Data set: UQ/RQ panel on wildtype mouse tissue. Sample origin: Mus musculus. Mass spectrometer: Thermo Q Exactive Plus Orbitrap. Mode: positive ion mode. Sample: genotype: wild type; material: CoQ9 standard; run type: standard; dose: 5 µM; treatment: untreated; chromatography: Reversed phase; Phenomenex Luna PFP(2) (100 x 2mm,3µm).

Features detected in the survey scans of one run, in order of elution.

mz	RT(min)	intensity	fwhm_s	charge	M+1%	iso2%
850.737	5.19	1.6e4	18	-	-	-
800.581	5.19	1.5e4	5	-	-	-
847.630	5.19	1.5e4	15	-	-	-
880.758	5.19	1.3e4	12	-	-	-
769.592	5.19	1.2e4	4	-	-	-
627.473	5.19	1.2e4	7	-	-	-
818.778	5.19	1.1e4	7	-	-	-
602.602	5.19	1.0e4	23	-	-	-
878.739	5.20	1.6e4	4	-	-	-
700.541	5.20	1.4e4	12	-	-	-
720.520	5.20	1.4e4	8	-	-	-
746.694	5.20	1.3e4	6	-	-	-
751.395	5.22	2.2e4	6	-	-	-
638.645	5.22	1.4e4	4	-	-	-
719.525	5.23	2.7e4	9	-	-	-
901.675	5.23	2.1e4	7	-	-	-
969.722	5.23	1.8e4	5	-	-	-
825.596	5.23	1.8e4	22	-	-	-
702.529	5.23	1.8e4	21	-	-	-
814.639	5.23	1.7e4	4	-	-	-
749.536	5.23	1.6e4	27	-	-	-
746.557	5.23	1.5e4	22	-	-	-
816.653	5.23	1.5e4	6	-	-	-
873.754	5.23	1.3e4	9	-	-	-
618.423	5.23	1.2e4	6	-	-	-
852.593	5.23	1.1e4	6	-	-	-
626.590	5.23	1.1e4	11	-	-	-
879.612	5.24	2.9e4	13	-	-	-
970.740	5.24	2.8e4	10	1	82	-
750.531	5.24	2.5e4	24	-	-	-
788.609	5.24	2.5e4	7	-	-	-
774.582	5.24	2.4e4	42	-	-	-
773.579	5.24	2.4e4	10	-	-	-
902.703	5.24	2.3e4	14	-	-	-
723.504	5.24	2.2e4	18	-	-	-
796.545	5.24	2.1e4	12	-	-	-
952.703	5.24	2.0e4	7	-	-	-
843.700	5.24	1.9e4	14	-	-	-
764.559	5.24	1.8e4	14	-	-	-
770.607	5.24	1.8e4	11	-	-	-
961.720	5.24	1.8e4	4	-	-	-
659.526	5.24	1.7e4	7	-	-	-
948.718	5.24	1.7e4	6	-	-	-
993.706	5.24	1.5e4	10	-	-	-
890.790	5.24	1.5e4	9	-	-	-
968.711	5.24	1.4e4	5	-	-	-
653.471	5.24	1.4e4	14	-	-	-
753.410	5.24	1.3e4	6	-	-	-
991.714	5.24	1.2e4	5	-	-	-
820.616	5.24	1.1e4	4	-	-	-
605.614	5.24	1.1e4	68	-	-	-
809.583	5.25	1.6e4	5	-	-	-
749.548	5.25	1.3e4	9	-	-	-
827.610	5.26	1.5e4	4	-	-	-
979.712	5.26	1.3e4	4	-	-	-
978.736	5.27	2.5e4	5	-	-	-
716.554	5.27	2.1e4	51	-	-	-
835.594	5.27	2.1e4	7	-	-	-
957.711	5.27	1.8e4	12	-	-	-
790.593	5.27	1.4e4	11	-	-	-
656.515	5.27	1.3e4	6	-	-	-
743.441	5.28	1.2e4	5	-	-	-
649.576	5.29	1.4e4	3	-	-	-
810.549	5.30	2.4e4	29	-	-	-
635.461	5.30	2.2e4	8	-	-	-
815.631	5.30	2.0e4	17	-	-	-
852.734	5.30	1.4e4	4	-	-	-
839.658	5.31	3.0e4	4	-	-	-
633.642	5.31	2.7e4	15	-	-	-
942.744	5.31	2.5e4	4	-	-	-
614.487	5.31	2.4e4	6	-	-	-
846.623	5.31	1.7e4	17	-	-	-
747.545	5.31	1.6e4	7	-	-	-
644.617	5.31	1.5e4	6	1	49	-
984.278	5.31	1.4e4	35	-	-	-
761.574	5.31	1.4e4	5	-	-	-
989.734	5.31	1.3e4	7	-	-	-
690.525	5.31	1.2e4	18	-	-	-
627.392	5.31	1.1e4	6	-	-	-
734.535	5.31	1.1e4	8	-	-	-
836.748	5.31	1.0e4	16	-	-	-
655.597	5.33	1.2e4	11	-	-	-
751.409	5.34	1.3e4	13	-	-	-
844.716	5.34	1.1e4	4	-	-	-
690.183	5.36	2.9e4	4	-	-	-
840.672	5.36	2.4e4	4	-	-	-
972.753	5.36	1.9e4	13	1	67	-
786.586	5.36	1.9e4	15	-	-	-
904.677	5.36	1.6e4	14	-	-	-
877.733	5.36	1.5e4	6	-	-	-
900.778	5.36	1.4e4	6	-	-	-
850.726	5.36	1.3e4	6	-	-	-
653.466	5.36	1.2e4	6	-	-	-
730.719	5.36	1.1e4	30	-	-	-
716.743	5.36	1.1e4	21	-	-	-
805.602	5.36	1.1e4	6	-	-	-
788.604	5.37	2.6e4	59	-	-	-
607.391	5.37	2.5e4	35	-	-	-
655.492	5.37	2.3e4	36	-	-	-
851.605	5.37	1.9e4	10	-	-	-
682.799	5.37	1.9e4	43	-	-	-
783.589	5.37	1.9e4	7	-	-	-
614.483	5.37	1.9e4	4	-	-	-
751.520	5.37	1.8e4	10	-	-	-
701.516	5.37	1.7e4	7	-	-	-
684.439	5.37	1.7e4	6	-	-	-
812.627	5.37	1.6e4	15	-	-	-
796.534	5.37	1.6e4	10	-	-	-
759.568	5.37	1.3e4	9	-	-	-
778.602	5.37	1.1e4	6	-	-	-
626.585	5.37	1.1e4	5	-	-	-
758.460	5.37	1.1e4	9	-	-	-
639.420	5.38	2.9e4	9	-	-	-
611.354	5.38	2.3e4	67	-	-	-
791.553	5.38	2.3e4	6	-	-	-
618.616	5.38	1.8e4	13	1	44	-
880.644	5.38	1.6e4	20	-	-	-
691.162	5.38	1.5e4	4	-	-	-
957.732	5.38	1.4e4	6	-	-	-
757.583	5.38	1.4e4	29	-	-	-
765.527	5.38	1.3e4	10	-	-	-
979.704	5.38	1.3e4	4	-	-	-
852.595	5.38	1.2e4	3	-	-	-
640.414	5.38	1.2e4	11	-	-	-
700.408	5.38	1.1e4	21	-	-	-
716.740	5.38	1.1e4	42	-	-	-
799.575	5.39	3.0e4	24	1	48	-
730.562	5.39	3.0e4	7	-	-	-
658.505	5.39	2.6e4	6	-	-	-
901.674	5.39	2.3e4	4	-	-	-
954.737	5.39	2.1e4	33	-	-	-
864.650	5.39	1.9e4	9	-	-	-
968.702	5.39	1.8e4	6	-	-	-
815.639	5.39	1.7e4	4	-	-	-
733.542	5.39	1.6e4	18	-	-	-
631.478	5.39	1.5e4	10	-	-	-
747.535	5.39	1.5e4	27	-	-	-
848.637	5.39	1.3e4	20	-	-	-
877.622	5.39	1.3e4	7	-	-	-
743.439	5.39	1.3e4	3	-	-	-
704.415	5.40	3.0e4	4	-	-	-
813.606	5.40	3.0e4	5	-	-	-
671.471	5.40	2.8e4	33	-	-	-
944.722	5.40	2.8e4	23	-	-	-
835.577	5.40	2.7e4	18	-	-	-
796.653	5.40	2.7e4	8	1	66	-
761.590	5.40	2.5e4	4	-	-	-
731.561	5.40	2.4e4	4	-	-	-
817.471	5.40	2.4e4	3	-	-	-
858.666	5.40	2.4e4	18	-	-	-
930.661	5.40	2.3e4	3	-	-	-
971.736	5.40	1.9e4	10	-	-	-
721.494	5.40	1.8e4	10	-	-	-
755.567	5.40	1.8e4	10	-	-	-
767.530	5.40	1.7e4	12	-	-	-
766.759	5.40	1.6e4	26	-	-	-
789.598	5.40	1.6e4	6	-	-	-
990.763	5.40	1.5e4	5	-	-	-
838.610	5.40	1.5e4	5	-	-	-
757.595	5.40	1.5e4	5	-	-	-
719.535	5.40	1.4e4	10	-	-	-
781.592	5.40	1.4e4	6	-	-	-
627.469	5.40	1.1e4	8	-	-	-
637.394	5.40	1.1e4	16	-	-	-
745.565	5.40	1.1e4	6	-	-	-
873.765	5.40	1.0e4	9	-	-	-
644.493	5.41	3.0e4	12	-	-	-
903.649	5.41	2.9e4	7	-	-	-
614.807	5.41	2.8e4	60	-	-	-
945.719	5.41	2.8e4	28	-	-	-
699.393	5.41	2.7e4	36	-	-	-
714.442	5.41	2.7e4	38	-	-	-
787.582	5.41	2.6e4	12	-	-	-
797.546	5.41	2.5e4	14	-	-	-
707.477	5.41	2.3e4	8	-	-	-
837.593	5.41	2.2e4	20	-	-	-
902.700	5.41	2.1e4	10	-	-	-
645.453	5.41	2.1e4	10	-	-	-
961.720	5.41	2.1e4	16	-	-	-
859.686	5.41	2.0e4	13	-	-	-
809.583	5.41	1.8e4	5	-	-	-
666.822	5.41	1.7e4	7	-	-	-
862.771	5.41	1.6e4	7	-	-	-
691.500	5.41	1.5e4	6	-	-	-
692.493	5.41	1.4e4	14	-	-	-
849.607	5.41	1.4e4	4	-	-	-
640.418	5.41	1.2e4	31	-	-	-
652.445	5.41	1.0e4	12	-	-	-
751.525	5.42	2.0e4	29	-	-	-
617.494	5.42	1.4e4	19	-	-	-
608.402	5.42	1.0e4	4	-	-	-
659.511	5.44	1.7e4	7	-	-	-
658.633	5.45	1.1e4	5	-	-	-
662.449	5.46	1.9e4	30	-	-	-
827.600	5.46	1.5e4	5	-	-	-
746.551	5.46	1.3e4	7	-	-	-
609.357	5.46	1.1e4	12	-	-	-
825.579	5.47	1.8e4	4	-	-	-
666.687	5.47	1.2e4	7	-	-	-
968.716	5.47	1.0e4	7	-	-	-
